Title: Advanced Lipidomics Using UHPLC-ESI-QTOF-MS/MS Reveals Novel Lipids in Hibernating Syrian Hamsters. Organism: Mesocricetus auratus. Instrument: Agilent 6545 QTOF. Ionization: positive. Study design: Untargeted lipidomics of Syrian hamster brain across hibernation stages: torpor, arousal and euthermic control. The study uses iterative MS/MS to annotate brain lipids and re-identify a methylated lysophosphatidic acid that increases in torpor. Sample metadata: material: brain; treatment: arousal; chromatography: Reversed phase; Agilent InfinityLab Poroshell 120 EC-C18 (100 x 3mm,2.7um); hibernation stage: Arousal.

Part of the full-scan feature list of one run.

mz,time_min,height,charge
608.385,16.18,9.7e2,-
464.994,16.22,1.9e3,-
112.095,16.23,2.0e3,-
213.045,16.30,1.5e3,-
936.878,16.30,1.3e3,-
337.179,16.32,8.0e2,-
894.846,16.32,7.9e2,-
329.018,16.32,7.4e2,-
110.084,16.35,9.9e2,-
961.890,16.37,8.5e2,1
494.566,16.37,7.2e2,-
103.956,16.38,7.5e2,-
673.026,16.38,7.3e2,-
377.014,16.42,1.1e3,-
607.018,16.43,1.0e3,-
126.128,16.45,2.6e3,-
300.202,16.45,2.0e3,-
484.411,16.45,7.3e2,-
935.875,16.47,2.0e3,-
339.001,16.55,1.4e3,-
327.382,16.55,1.3e3,-
493.025,16.57,9.0e2,-
184.170,16.60,4.1e3,-
398.233,16.63,1.1e3,-
323.007,16.65,1.8e3,-
269.035,16.67,2.7e3,-
465.388,16.67,8.9e2,-
270.967,16.67,7.4e2,-
271.973,16.68,9.4e2,-
323.043,16.70,8.3e2,-
243.978,16.73,1.1e3,-
356.333,16.75,1.1e3,-
300.289,16.75,7.9e2,-
379.281,16.77,7.2e2,-
866.982,16.77,7.2e2,-
154.141,16.80,7.6e2,-
172.096,16.80,7.4e2,-
228.196,16.82,7.2e2,-
479.405,16.83,1.2e3,-
461.286,16.83,8.8e2,-
285.335,16.85,1.2e3,-
975.905,16.85,8.6e2,-
550.628,16.85,7.4e2,-
128.126,16.86,1.4e3,-
138.092,16.86,7.8e2,-
913.819,16.91,3.5e3,1
481.024,16.91,8.1e2,-
929.793,16.93,3.5e3,1
244.955,16.95,1.3e3,-
503.007,16.95,9.0e2,-
465.388,16.95,7.7e2,-
242.007,16.96,1.2e3,-
363.311,16.96,1.1e3,-
258.278,16.96,7.5e2,-
742.992,16.98,7.5e2,-
114.111,17.00,1.7e3,-
169.134,17.00,9.7e2,-
110.084,17.00,8.8e2,-
272.259,17.01,9.4e2,-
436.999,17.05,1.5e3,-
285.030,17.05,1.2e3,-
107.967,17.06,1.1e3,-
367.033,17.06,8.0e2,-
169.170,17.10,1.4e3,-
198.185,17.13,3.9e3,-
122.097,17.13,7.9e2,-
645.497,17.18,8.7e2,-
116.107,17.21,1.1e3,-
419.276,17.21,9.7e2,-
242.284,17.25,1.2e3,-
132.139,17.26,8.3e2,-
234.185,17.28,1.4e3,-
465.029,17.28,7.9e2,-
963.905,17.30,2.4e3,1
449.395,17.31,1.0e3,-
279.159,17.31,7.4e2,-
124.112,17.33,5.1e3,-
432.280,17.35,2.8e3,-
133.086,17.35,7.4e2,-
296.295,17.36,1.1e3,-
311.007,17.36,1.1e3,-
391.351,17.38,1.8e3,-
128.126,17.38,1.4e3,-
159.037,17.41,1.5e3,-
355.368,17.41,1.0e3,-
393.298,17.41,7.4e2,-
152.107,17.43,1.1e3,-
465.388,17.43,8.0e2,-
210.196,17.45,1.0e3,-
989.921,17.45,8.7e2,1
813.010,17.48,7.7e2,-
357.147,17.50,1.5e3,-
463.317,17.51,1.3e3,1
477.368,17.56,7.2e2,-
110.084,17.58,9.2e2,-
300.988,17.60,8.6e2,-
354.996,17.60,7.4e2,-
325.228,17.61,1.1e3,-
199.187,17.63,9.4e2,-
456.285,17.68,1.4e3,-
